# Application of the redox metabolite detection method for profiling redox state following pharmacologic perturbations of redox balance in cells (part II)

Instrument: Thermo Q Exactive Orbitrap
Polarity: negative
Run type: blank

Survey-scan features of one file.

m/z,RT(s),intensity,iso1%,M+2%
181.959,522,2.5e4,-,-
258.921,522,2.0e4,-,-
183.139,522,1.8e4,-,-
229.072,522,1.8e4,-,-
231.175,522,1.6e4,-,-
347.988,522,1.5e4,-,-
163.040,524,3.0e4,-,-
266.929,524,2.8e4,-,-
251.016,524,2.2e4,-,-
159.030,524,2.1e4,-,-
114.936,524,1.8e4,-,-
299.044,524,1.7e4,-,-
356.875,524,1.7e4,-,-
105.056,526,2.2e4,-,-
166.016,526,2.2e4,-,-
240.144,526,1.9e4,-,-
215.129,526,1.8e4,-,-
251.148,526,1.7e4,-,-
341.110,526,1.7e4,-,-
266.038,526,1.5e4,-,-
316.882,526,1.5e4,-,-
270.252,526,1.4e4,-,-
255.160,526,1.3e4,-,-
116.080,528,3.1e4,-,-
192.920,528,2.9e4,-,-
173.046,528,2.8e4,-,-
235.905,528,2.7e4,-,-
82.954,528,2.6e4,-,-
182.964,528,2.5e4,-,-
141.056,528,2.5e4,-,-
282.906,528,1.9e4,-,-
111.009,528,1.9e4,-,-
111.020,528,1.8e4,-,-
168.961,528,1.6e4,-,-
240.059,528,1.6e4,-,-
340.897,528,1.5e4,-,-
192.103,528,1.4e4,-,-
184.938,530,2.7e4,-,-
291.895,530,2.5e4,-,-
187.134,530,2.2e4,-,-
149.061,530,2.2e4,-,-
126.093,530,2.0e4,-,-
277.883,530,1.9e4,-,-
125.900,530,1.8e4,-,-
368.871,530,1.7e4,-,-
699.482,530,1.6e4,-,-
250.153,530,1.6e4,-,-
427.307,530,1.5e4,-,-
296.908,530,1.5e4,-,-
125.061,532,2.8e4,-,-
234.933,532,2.4e4,-,-
88.988,532,2.1e4,-,-
158.976,532,1.9e4,-,-
201.077,532,1.8e4,-,-
293.196,532,1.7e4,-,-
370.874,532,1.6e4,-,-
213.077,532,1.6e4,-,-
426.858,532,1.5e4,-,-
260.129,532,1.4e4,-,-
344.878,532,1.4e4,-,-
416.842,535,3.0e4,-,-
170.082,535,2.8e4,-,-
131.071,535,2.5e4,-,-
207.012,535,2.5e4,-,-
107.934,535,2.5e4,-,-
316.894,535,2.4e4,-,-
308.883,535,2.3e4,-,-
332.959,535,2.3e4,-,-
181.087,535,2.3e4,-,-
214.934,535,2.1e4,-,-
125.097,535,2.1e4,-,-
242.103,535,2.0e4,-,-
436.845,535,1.8e4,-,-
227.166,535,1.5e4,-,-
229.145,537,2.5e4,-,-
221.182,537,2.4e4,-,-
229.072,537,2.1e4,-,-
300.894,537,2.0e4,-,-
77.040,537,1.7e4,-,-
299.044,537,1.7e4,-,-
254.926,537,1.5e4,-,-
330.913,537,1.5e4,-,-
251.148,538,1.5e4,-,-
213.067,539,2.4e4,-,-
119.035,539,2.2e4,-,-
255.901,539,2.2e4,-,-
300.917,539,2.0e4,-,-
162.093,539,2.0e4,-,-
304.901,539,1.5e4,-,-
482.825,539,1.5e4,-,-
328.888,539,1.5e4,-,-
341.197,539,1.5e4,-,-
370.862,539,1.3e4,-,-
440.861,541,2.8e4,-,-
242.104,541,2.4e4,-,-
105.056,541,2.1e4,-,-
428.826,541,1.8e4,-,-
410.825,541,1.8e4,-,-
170.102,541,1.8e4,-,-
333.880,541,1.7e4,-,-
395.981,541,1.6e4,-,-
304.861,541,1.5e4,-,-
175.061,541,1.4e4,-,-
156.067,543,2.3e4,-,-
119.050,543,2.2e4,-,-
244.992,543,1.7e4,-,-
257.240,543,1.5e4,-,-
105.961,543,1.5e4,-,-
194.940,546,2.8e4,-,-
240.144,546,1.6e4,-,-
347.988,546,1.5e4,-,-
309.173,546,1.4e4,-,-
313.079,546,1.3e4,-,-
235.905,548,2.6e4,-,-
167.108,548,2.4e4,-,-
125.061,548,2.4e4,-,-
234.933,548,2.3e4,-,-
267.066,548,2.0e4,-,-
247.170,548,2.0e4,-,-
215.129,548,1.8e4,-,-
266.038,548,1.7e4,-,-
179.072,548,1.6e4,-,-
370.893,548,1.6e4,-,-
267.161,548,1.5e4,-,-
169.135,550,2.8e4,-,-
221.082,550,2.8e4,-,-
191.129,550,2.2e4,-,-
326.942,550,1.7e4,-,-
262.145,550,1.5e4,-,-
152.927,550,1.5e4,-,-
112.999,552,2.2e4,-,-
180.990,552,2.1e4,-,-
356.875,552,1.7e4,-,-
354.891,552,1.7e4,-,-
308.884,552,1.5e4,-,-
166.041,554,2.1e4,-,-
410.837,554,2.0e4,-,-
258.921,554,1.9e4,-,-
274.925,554,1.6e4,-,-
327.986,554,1.4e4,-,-
238.889,557,3.1e4,-,-
142.963,557,2.6e4,-,-
181.959,557,2.6e4,-,-
131.072,557,2.5e4,-,-
227.072,557,2.5e4,-,-
93.019,557,2.4e4,-,-
190.919,557,2.3e4,-,-
86.025,557,1.9e4,-,-
251.016,557,1.9e4,-,-
307.213,557,1.8e4,-,-
346.845,557,1.8e4,-,-
316.882,557,1.7e4,-,-
297.886,557,1.5e4,-,-
267.233,557,1.4e4,-,-
227.165,557,1.4e4,-,-
448.839,557,1.4e4,-,-
105.056,559,3.1e4,-,-
433.028,559,3.1e4,-,-
99.009,559,2.7e4,-,-
407.903,559,2.5e4,-,-
429.034,559,2.4e4,-,-
236.174,559,2.2e4,-,-
96.009,559,2.1e4,-,-
141.967,559,2.1e4,-,-
126.093,559,1.9e4,-,-
251.947,559,1.9e4,-,-
460.330,559,1.7e4,-,-
299.044,559,1.7e4,-,-
225.186,559,1.6e4,-,-
197.082,559,1.6e4,-,-
699.482,559,1.5e4,-,-
239.202,559,1.4e4,-,-
267.066,559,1.4e4,-,-
134.961,561,3.1e4,-,-
201.077,561,2.8e4,-,-
114.020,561,2.7e4,-,-
414.846,561,2.6e4,-,-
182.964,561,2.3e4,-,-
236.105,561,2.2e4,-,-
125.900,561,2.0e4,-,-
132.030,561,2.0e4,-,-
341.867,561,1.9e4,-,-
314.899,561,1.5e4,-,-
240.144,561,1.5e4,-,-
320.897,561,1.4e4,-,-
341.110,561,1.4e4,-,-
260.129,561,1.3e4,-,-
392.864,562,2.4e4,-,-
82.954,563,2.5e4,-,-
370.844,563,1.6e4,-,-
344.914,563,1.4e4,-,-
266.929,563,1.4e4,-,-
103.004,563,1.3e4,-,-
300.894,565,3.2e4,-,-
134.973,565,2.8e4,-,-
255.901,565,2.8e4,-,-
329.925,565,2.2e4,-,-
107.934,565,2.1e4,-,-
192.103,565,2.0e4,-,-
153.042,565,1.9e4,-,-
368.871,565,1.9e4,-,-
288.895,565,1.7e4,-,-
436.829,565,1.7e4,-,-
241.181,565,1.7e4,-,-
477.931,565,1.5e4,-,-
242.104,565,1.4e4,-,-
251.016,565,1.3e4,-,-
103.040,567,3.1e4,-,-
272.883,567,2.7e4,-,-
170.082,567,2.4e4,-,-
141.056,567,2.4e4,-,-
280.898,567,2.1e4,-,-
332.959,567,2.1e4,-,-
239.129,567,2.1e4,-,-
372.877,567,2.0e4,-,-
372.067,567,1.8e4,-,-
327.191,567,1.7e4,-,-
460.843,567,1.7e4,-,-
227.166,567,1.7e4,-,-
341.196,567,1.7e4,-,-
88.988,567,1.6e4,-,-
342.874,569,1.7e4,-,-
225.186,570,2.5e4,-,-
139.077,570,2.3e4,-,-
332.897,570,2.3e4,-,-
231.175,570,1.9e4,-,-
125.025,570,1.7e4,-,-
309.174,570,1.6e4,-,-
370.893,570,1.6e4,-,-
274.925,570,1.6e4,-,-
293.196,570,1.6e4,-,-
426.858,570,1.5e4,-,-
278.941,570,1.5e4,-,-
251.165,572,2.8e4,-,-
133.066,572,2.4e4,-,-
141.967,572,2.0e4,-,-
216.935,572,1.9e4,-,-
370.873,572,1.4e4,-,-
242.221,574,3.1e4,-,-
138.942,574,2.9e4,-,-
235.905,574,2.7e4,-,-
112.999,574,2.2e4,-,-
327.181,574,2.2e4,-,-
232.937,574,1.9e4,-,-
179.035,574,1.8e4,-,-
282.906,574,1.8e4,-,-
96.009,574,1.6e4,-,-
328.888,574,1.6e4,-,-
239.166,574,1.4e4,-,-
221.182,574,1.4e4,-,-
243.160,576,2.7e4,-,-
195.906,576,2.6e4,-,-
191.129,576,2.4e4,-,-
197.097,576,2.3e4,-,-
122.025,576,2.0e4,-,-
368.871,576,1.8e4,-,-
163.113,576,1.8e4,-,-
428.826,576,1.7e4,-,-
165.092,576,1.6e4,-,-
244.986,576,1.5e4,-,-
233.192,576,1.4e4,-,-
111.045,578,3.1e4,-,-
151.077,578,3.0e4,-,-
280.207,578,2.8e4,-,-
316.894,578,2.5e4,-,-
163.077,578,2.5e4,-,-
492.872,578,2.4e4,-,-
170.083,578,2.0e4,-,-
332.959,578,1.9e4,-,-
506.832,578,1.8e4,-,-
251.148,578,1.8e4,-,-
183.067,578,1.8e4,-,-
244.992,578,1.7e4,-,-
427.307,578,1.5e4,-,-
169.135,581,2.9e4,-,-
221.082,581,2.7e4,-,-
277.883,581,2.5e4,-,-
75.995,581,2.2e4,-,-
462.994,581,2.1e4,-,-
341.110,581,2.1e4,-,-
436.830,581,1.9e4,-,-
326.942,581,1.8e4,-,-
266.038,581,1.8e4,-,-
166.016,581,1.7e4,-,-
269.212,581,1.6e4,-,-
320.898,581,1.4e4,-,-
370.862,581,1.4e4,-,-
77.040,583,2.7e4,-,-
120.997,583,2.3e4,-,-
382.865,583,2.1e4,-,-
167.108,583,2.0e4,-,-
340.898,583,1.6e4,-,-
295.139,583,1.4e4,-,-
350.957,583,1.3e4,-,-
103.040,585,3.1e4,-,-
85.004,585,3.1e4,-,-
236.174,585,2.8e4,-,-
131.071,585,2.8e4,-,-
312.915,585,2.7e4,-,-
229.145,585,2.6e4,-,-
211.145,585,2.5e4,-,-
414.846,585,2.4e4,-,-
298.157,585,2.3e4,-,-
111.020,585,1.9e4,-,-
314.899,585,1.9e4,-,-
234.872,585,1.4e4,-,-
152.927,587,2.4e4,-,-
197.155,587,2.3e4,-,-
297.886,587,2.2e4,-,-
80.012,587,2.1e4,-,-
105.056,587,2.0e4,-,-
141.056,587,2.0e4,-,-
236.105,587,1.8e4,-,-
179.035,587,1.8e4,-,-
231.176,587,1.7e4,-,-
291.160,587,1.5e4,-,-
300.905,587,1.4e4,-,-
242.104,587,1.3e4,-,-
145.087,589,2.3e4,-,-
134.961,589,2.1e4,-,-
316.882,589,2.1e4,-,-
172.106,589,1.9e4,-,-
293.196,589,1.5e4,-,-
277.883,589,1.5e4,-,-
247.170,589,1.4e4,-,-
290.017,591,2.5e4,-,-
166.041,591,2.0e4,-,-
180.990,591,1.9e4,-,-
251.016,591,1.8e4,-,-
300.917,591,1.8e4,-,-
315.885,591,1.6e4,-,-
133.066,594,2.8e4,-,-
307.213,594,2.2e4,-,-
333.881,594,1.9e4,-,-
348.875,594,1.8e4,-,-
342.873,594,1.8e4,-,-
225.186,594,1.6e4,-,-
110.025,594,1.5e4,-,-
259.919,594,1.4e4,-,-
159.030,596,2.8e4,-,-
410.837,596,2.4e4,-,-
250.037,596,2.4e4,-,-
372.877,596,2.2e4,-,-
291.896,596,2.1e4,-,-
460.330,596,1.9e4,-,-
239.202,596,1.8e4,-,-
153.042,596,1.8e4,-,-
288.895,596,1.7e4,-,-
328.169,596,1.7e4,-,-
262.145,596,1.6e4,-,-
386.838,596,1.4e4,-,-
150.938,598,2.0e4,-,-
173.958,598,1.9e4,-,-
341.110,598,1.7e4,-,-
440.861,598,1.7e4,-,-
272.924,598,1.4e4,-,-
99.009,600,2.7e4,-,-
300.894,600,2.5e4,-,-
344.854,600,2.5e4,-,-
282.906,600,2.3e4,-,-
77.040,600,1.5e4,-,-
193.087,600,1.5e4,-,-
347.879,600,1.4e4,-,-
159.103,602,2.8e4,-,-
182.964,602,2.6e4,-,-
227.129,602,2.6e4,-,-
268.071,602,2.4e4,-,-
174.941,602,2.3e4,-,-
125.097,602,2.2e4,-,-
239.129,602,1.8e4,-,-
184.938,602,1.7e4,-,-
170.102,602,1.7e4,-,-
292.906,602,1.4e4,-,-
267.233,602,1.4e4,-,-
153.056,602,1.4e4,-,-
135.030,605,2.9e4,-,-
207.103,605,2.6e4,-,-
152.927,605,2.5e4,-,-
112.999,605,2.5e4,-,-
111.020,605,2.4e4,-,-
111.009,605,2.4e4,-,-
300.904,605,2.1e4,-,-
141.056,605,2.1e4,-,-
428.826,605,2.0e4,-,-
172.106,605,2.0e4,-,-
278.942,605,1.9e4,-,-
330.010,605,1.7e4,-,-
183.139,605,1.6e4,-,-
288.895,605,1.5e4,-,-
342.873,605,1.4e4,-,-
251.148,605,1.4e4,-,-
372.067,605,1.4e4,-,-
382.866,606,1.4e4,-,-
143.035,607,3.0e4,-,-
195.906,607,3.0e4,-,-
227.916,607,2.9e4,-,-
580.260,607,2.7e4,-,-
117.929,607,2.4e4,-,-
114.020,607,2.4e4,-,-
417.976,607,2.3e4,-,-
